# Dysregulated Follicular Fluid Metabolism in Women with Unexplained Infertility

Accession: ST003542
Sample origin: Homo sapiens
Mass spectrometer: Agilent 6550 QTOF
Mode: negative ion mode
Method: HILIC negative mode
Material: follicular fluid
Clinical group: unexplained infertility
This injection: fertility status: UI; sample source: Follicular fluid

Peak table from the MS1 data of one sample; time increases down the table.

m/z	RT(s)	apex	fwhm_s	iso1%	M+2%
451.0711	626	1.7e3	221	-	-
442.0668	626	1.3e3	68	-	-
163.0198	626	7.9e2	128	-	-
425.0764	626	6.6e2	19	-	-
365.0369	626	6.3e2	27	-	-
394.0958	626	5.3e2	42	-	-
333.0705	626	4.8e2	8	-	-
474.1688	626	4.7e2	18	-	-
178.0274	626	4.6e2	19	-	-
608.0265	626	4.6e2	13	-	-
518.0593	630	1.3e3	209	42	-
287.0677	630	1.1e3	247	-	-
147.0062	630	7.1e2	183	-	-
360.0993	630	6.2e2	30	-	-
217.0435	630	5.5e2	12	-	-
227.0640	630	5.1e2	14	-	-
386.1426	630	3.8e2	24	-	-
618.3015	630	3.5e2	23	-	-
391.0924	632	1.5e3	270	-	-
325.0683	632	9.1e2	22	-	-
525.0620	632	8.8e2	156	-	-
449.0808	632	7.2e2	30	-	-
279.0326	632	6.4e2	23	-	-
255.0469	632	6.4e2	89	-	-
444.0775	632	5.0e2	19	-	-
502.0659	633	7.9e2	146	-	-
472.0621	633	6.3e2	35	-	-
328.0115	633	4.9e2	29	-	-
733.0198	633	3.7e2	18	-	-
304.0576	634	1.5e3	321	-	-
126.0244	634	8.1e2	97	-	-
437.0735	634	7.5e2	90	-	-
471.0674	634	7.5e2	133	-	-
436.5666	634	6.7e2	50	-	-
339.0289	634	5.2e2	43	-	-
444.0928	634	4.3e2	18	-	-
332.1038	634	4.0e2	12	-	-
176.9463	636	1.4e3	164	-	-
232.0606	636	1.1e3	415	-	-
283.0401	636	7.0e2	58	-	-
344.0370	636	6.7e2	40	-	-
217.1024	636	5.6e2	35	-	-
135.0456	636	5.4e2	12	-	-
279.0138	636	5.2e2	16	-	-
267.1407	636	4.1e2	16	-	-
164.0327	636	3.8e2	10	-	-
163.0012	637	1.1e3	327	-	-
168.9796	637	9.1e2	9	-	-
270.9577	637	6.0e2	55	-	-
333.0670	637	5.9e2	22	-	-
236.1012	637	5.0e2	74	-	-
323.1287	637	5.0e2	8	-	-
347.1267	637	4.9e2	28	-	-
473.1666	637	4.8e2	20	-	-
355.9913	637	4.5e2	14	-	-
717.0848	637	4.5e2	46	-	-
525.2480	637	3.6e2	42	-	-
200.8012	637	3.6e2	23	-	-
504.0691	637	3.4e2	19	-	-
299.0227	641	9.2e2	69	-	-
290.0628	641	8.6e2	16	-	-
306.0556	641	6.4e2	46	-	-
278.0656	641	5.2e2	39	-	-
367.0436	641	5.0e2	23	-	-
817.1324	643	1.1e3	262	57	-
415.1040	643	8.8e2	109	-	-
433.0623	643	8.0e2	128	-	-
330.0820	643	6.5e2	32	-	-
196.0294	643	5.2e2	39	-	-
118.9774	643	5.1e2	15	-	-
451.5720	644	8.6e2	219	-	-
318.0914	644	5.9e2	20	-	-
343.1052	644	5.6e2	35	-	-
237.9117	644	4.9e2	44	-	-
440.1113	644	4.3e2	18	-	-
495.5625	645	1.0e3	147	-	-
443.0896	645	9.8e2	34	-	-
263.1019	645	5.1e2	69	-	-
367.1117	645	5.1e2	70	-	-
509.5554	648	1.7e3	185	-	-
165.0363	648	1.1e3	238	-	-
442.5669	648	8.2e2	121	-	-
222.9877	648	5.9e2	125	-	-
482.0616	648	4.3e2	44	-	-
303.1096	648	4.0e2	10	-	-
473.0665	650	1.2e3	272	-	-
290.0601	650	1.0e3	141	-	-
405.1031	650	6.9e2	18	-	-
387.0963	650	5.7e2	48	-	-
502.5683	650	5.3e2	82	-	-
245.0357	650	5.2e2	15	-	-
218.0620	654	8.2e2	158	-	-
234.0011	654	6.0e2	20	-	-
364.0729	654	5.5e2	30	-	-
483.0542	654	4.9e2	54	-	-
164.0327	654	4.3e2	14	-	-
474.1630	654	4.0e2	20	-	-
458.1959	655	9.5e2	20	-	-
192.9596	655	9.3e2	179	-	-
309.1121	655	8.6e2	36	-	-
220.1430	655	5.5e2	18	-	-
419.1190	655	5.3e2	46	-	-
221.8988	655	4.2e2	43	-	-
203.8278	655	3.9e2	23	-	-
415.0286	655	3.5e2	27	-	-
234.9166	656	1.3e3	206	-	-
293.1204	656	9.0e2	15	-	-
420.0889	656	8.8e2	17	-	-
422.0941	656	7.3e2	27	-	-
402.1315	656	7.3e2	31	-	-
473.5669	656	6.4e2	128	-	-
314.0273	656	5.7e2	24	-	-
429.0777	656	5.4e2	12	-	-
157.8591	656	5.2e2	18	-	-
305.1115	656	4.3e2	12	-	-
450.0946	657	5.2e2	34	-	-
205.0312	657	5.1e2	55	-	-
449.0805	657	4.7e2	28	-	-
131.8873	657	4.2e2	23	-	-
151.0232	659	1.4e3	200	-	-
430.1319	659	1.0e3	53	-	-
291.0328	659	7.7e2	44	-	-
293.1172	659	7.5e2	15	-	-
333.1028	659	7.1e2	49	-	-
510.0623	659	5.2e2	35	-	-
497.2451	659	4.4e2	20	-	-
529.2425	659	3.9e2	54	-	-
187.0943	659	3.8e2	19	-	-
574.2740	659	2.9e2	15	-	-
203.0522	662	6.5e2	79	-	-
268.0824	662	5.2e2	29	-	-
472.0553	662	5.0e2	23	-	-
504.0641	662	4.5e2	16	-	-
445.0636	666	8.9e2	136	-	-
516.0559	666	8.7e2	68	-	-
159.0091	666	8.1e2	261	-	-
201.8312	666	7.2e2	77	-	-
455.0602	666	5.3e2	13	-	-
203.7962	666	5.2e2	14	-	-
427.1032	667	1.5e3	543	-	-
168.9791	667	1.0e3	85	-	-
297.0760	667	9.0e2	58	-	-
125.8967	667	8.0e2	78	-	-
437.0695	667	6.3e2	72	-	-
217.0415	667	5.5e2	10	-	-
237.9113	667	5.4e2	83	-	-
397.1667	667	5.1e2	85	-	-
113.0218	667	5.0e2	28	-	-
387.0932	667	4.8e2	17	-	-
283.2591	667	3.9e2	44	-	-
487.0574	668	1.6e3	100	-	-
442.0709	668	1.1e3	12	-	-
243.0494	668	5.5e2	22	-	-
481.2174	668	4.5e2	17	-	-
155.9438	668	4.4e2	27	-	-
357.9948	668	4.3e2	22	-	-
618.2955	668	4.2e2	22	-	-
755.1338	668	3.8e2	19	-	-
261.0522	669	1.3e3	393	-	-
518.0584	669	8.4e2	61	-	-
273.0313	669	8.3e2	27	-	-
361.0934	669	8.1e2	31	-	-
267.0668	669	7.2e2	55	-	-
436.5671	669	6.8e2	70	-	-
135.0433	669	4.6e2	17	-	-
537.0291	669	4.2e2	17	-	-
608.0306	669	3.3e2	15	-	-
450.0621	671	1.1e3	61	-	-
449.0908	671	6.2e2	33	-	-
126.0174	671	5.9e2	15	-	-
162.0375	671	5.8e2	21	-	-
339.0273	671	4.6e2	39	-	-
196.8732	672	9.4e2	119	-	-
394.0976	672	6.2e2	76	-	-
279.0336	672	5.5e2	32	-	-
474.1608	672	5.3e2	16	-	-
149.0066	672	5.1e2	34	-	-
187.9369	672	3.8e2	21	-	-
121.0264	672	3.4e2	20	-	-
401.0726	676	6.4e2	73	-	-
238.9092	676	5.9e2	37	-	-
397.0931	676	5.0e2	50	-	-
332.1055	676	3.9e2	13	-	-
232.9209	677	9.8e2	161	-	-
437.0745	677	5.7e2	45	-	-
278.0607	677	5.2e2	33	-	-
503.0692	677	5.1e2	32	-	-
290.8978	677	3.1e2	11	-	-
479.0754	678	5.0e2	6	-	-
396.0953	678	4.9e2	50	-	-
318.0897	678	4.3e2	45	-	-
455.0639	678	4.1e2	72	-	-
252.0111	678	3.6e2	14	-	-
261.8881	679	5.1e2	48	-	-
261.1296	679	4.7e2	45	-	-
415.0268	679	3.3e2	10	-	-
297.0796	680	7.8e2	14	-	-
207.0457	680	6.3e2	12	-	-
214.9105	680	4.6e2	57	-	-
355.9936	680	4.4e2	77	-	-
